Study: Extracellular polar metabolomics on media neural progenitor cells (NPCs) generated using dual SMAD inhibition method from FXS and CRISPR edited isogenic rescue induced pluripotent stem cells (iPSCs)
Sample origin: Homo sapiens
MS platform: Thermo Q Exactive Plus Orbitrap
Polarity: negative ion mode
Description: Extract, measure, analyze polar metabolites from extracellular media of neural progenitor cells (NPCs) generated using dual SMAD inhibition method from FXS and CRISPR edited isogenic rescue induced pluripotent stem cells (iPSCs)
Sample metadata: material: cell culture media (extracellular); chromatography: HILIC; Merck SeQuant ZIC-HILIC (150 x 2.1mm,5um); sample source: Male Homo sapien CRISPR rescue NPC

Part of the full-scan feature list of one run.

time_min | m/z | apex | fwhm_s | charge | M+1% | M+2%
7.70 | 120.028 | 8.6e4 | 9 | - | - | -
7.70 | 157.030 | 7.6e4 | 9 | - | - | -
7.70 | 368.124 | 6.3e4 | 11 | - | - | -
7.72 | 258.982 | 1.5e5 | 7 | - | - | -
7.72 | 211.973 | 1.4e5 | 6 | - | - | -
7.72 | 167.836 | 1.4e5 | 7 | - | - | -
7.72 | 137.023 | 1.3e5 | 123 | - | - | -
7.72 | 148.014 | 1.3e5 | 31 | - | - | -
7.72 | 79.956 | 8.4e4 | 9 | - | - | -
7.74 | 215.024 | 4.1e5 | 6 | - | - | -
7.74 | 217.021 | 1.8e5 | 14 | - | - | -
7.74 | 215.056 | 1.7e5 | 11 | - | - | -
7.74 | 78.973 | 8.2e4 | 6 | - | - | -
7.74 | 235.040 | 7.2e4 | 9 | - | - | -
7.75 | 275.000 | 4.2e5 | 10 | 1 | 4 | 36
7.77 | 91.029 | 7.2e5 | 4 | - | - | -
7.77 | 120.055 | 7.0e5 | 10 | - | - | -
7.77 | 255.822 | 4.7e5 | 5 | - | - | -
7.77 | 119.024 | 2.3e5 | 6 | - | - | -
7.77 | 259.816 | 2.1e5 | 4 | - | - | -
7.77 | 205.072 | 2.0e5 | 11 | - | - | -
7.77 | 156.056 | 1.9e5 | 11 | - | - | -
7.77 | 212.094 | 1.8e5 | 7 | - | - | -
7.77 | 215.134 | 1.8e5 | 14 | - | - | -
7.77 | 203.093 | 1.5e5 | 11 | - | - | -
7.77 | 158.071 | 1.5e5 | 9 | - | - | -
7.77 | 185.082 | 1.5e5 | 13 | - | - | -
7.77 | 155.045 | 9.4e4 | 7 | - | - | -
7.77 | 339.898 | 8.0e4 | 7 | - | - | -
7.77 | 146.024 | 7.3e4 | 17 | - | - | -
7.77 | 95.009 | 7.0e4 | 6 | - | - | -
7.77 | 224.057 | 6.4e4 | 4 | - | - | -
7.77 | 257.819 | 4.0e5 | 5 | - | - | -
7.77 | 305.918 | 6.4e4 | 7 | - | - | -
7.77 | 256.822 | 6.1e4 | 4 | - | - | -
7.77 | 221.842 | 5.8e4 | 6 | - | - | -
7.79 | 90.008 | 6.6e5 | 13 | - | - | -
7.79 | 116.024 | 2.2e5 | 10 | - | - | -
7.79 | 210.078 | 2.1e5 | 11 | - | - | -
7.79 | 94.982 | 1.7e5 | 6 | - | - | -
7.79 | 119.060 | 1.7e5 | 11 | - | - | -
7.79 | 233.043 | 1.6e5 | 17 | - | - | -
7.79 | 96.008 | 1.6e5 | 23 | - | - | -
7.79 | 162.077 | 1.5e5 | 16 | - | - | -
7.79 | 227.104 | 1.3e5 | 8 | - | - | -
7.79 | 171.102 | 1.3e5 | 11 | - | - | -
7.79 | 217.040 | 1.2e5 | 13 | - | - | -
7.79 | 162.030 | 1.1e5 | 10 | - | - | -
7.79 | 303.921 | 1.0e5 | 7 | - | - | -
7.79 | 246.099 | 1.0e5 | 16 | - | - | -
7.79 | 256.989 | 9.2e4 | 11 | - | - | -
7.79 | 370.987 | 8.3e4 | 18 | - | - | -
7.79 | 227.068 | 8.2e4 | 7 | - | - | -
7.79 | 341.895 | 7.2e4 | 6 | - | - | -
7.79 | 244.120 | 6.8e4 | 4 | - | - | -
7.79 | 259.095 | 6.2e4 | 4 | - | - | -
7.79 | 234.077 | 6.0e4 | 4 | - | - | -
7.80 | 257.033 | 1.6e5 | 15 | - | - | -
7.82 | 239.023 | 3.9e5 | 14 | - | - | -
7.82 | 212.020 | 2.7e5 | 10 | - | - | -
7.82 | 214.932 | 1.4e5 | 14 | - | - | -
7.82 | 164.071 | 1.3e5 | 20 | - | - | -
7.82 | 200.041 | 1.0e5 | 9 | - | - | -
7.82 | 213.077 | 9.0e4 | 9 | - | - | -
7.82 | 94.950 | 8.4e4 | 10 | - | - | -
7.82 | 298.106 | 5.9e4 | 4 | - | - | -
7.84 | 82.028 | 7.2e5 | 9 | - | - | -
7.84 | 193.065 | 6.7e5 | 11 | - | - | -
7.84 | 141.018 | 5.1e5 | 6 | - | - | -
7.84 | 108.019 | 4.7e5 | 9 | - | - | -
7.84 | 110.035 | 4.3e5 | 9 | - | - | -
7.84 | 82.040 | 4.2e5 | 10 | - | - | -
7.84 | 124.050 | 4.0e5 | 10 | - | - | -
7.84 | 99.019 | 4.0e5 | 9 | - | - | -
7.84 | 189.077 | 3.4e5 | 21 | - | - | -
7.84 | 144.056 | 3.2e5 | 11 | - | - | -
7.84 | 202.073 | 3.1e5 | 20 | - | - | -
7.84 | 160.051 | 3.0e5 | 20 | - | - | -
7.84 | 146.035 | 2.9e5 | 10 | - | - | -
7.84 | 116.034 | 2.6e5 | 61 | - | - | -
7.84 | 72.008 | 2.6e5 | 14 | - | - | -
7.84 | 214.073 | 2.5e5 | 14 | - | - | -
7.84 | 139.050 | 2.2e5 | 10 | - | - | -
7.84 | 111.055 | 2.1e5 | 7 | - | - | -
7.84 | 164.046 | 1.9e5 | 14 | - | - | -
7.84 | 188.057 | 1.8e5 | 23 | - | - | -
7.84 | 166.061 | 1.7e5 | 9 | - | - | -
7.84 | 177.040 | 1.7e5 | 11 | - | - | -
7.84 | 97.039 | 1.7e5 | 10 | - | - | -
7.84 | 151.039 | 1.6e5 | 17 | - | - | -
7.84 | 113.034 | 1.5e5 | 9 | - | - | -
7.84 | 174.066 | 1.4e5 | 11 | - | - | -
7.84 | 132.019 | 1.4e5 | 9 | - | - | -
7.84 | 193.072 | 1.4e5 | 24 | - | - | -
7.84 | 203.056 | 1.3e5 | 21 | - | - | -
7.84 | 122.071 | 1.2e5 | 13 | - | - | -
7.84 | 215.064 | 9.4e4 | 7 | - | - | -
7.84 | 182.081 | 8.2e4 | 6 | - | - | -
7.84 | 126.018 | 7.7e4 | 7 | - | - | -
7.84 | 382.075 | 3.5e5 | 14 | 1 | 18 | -
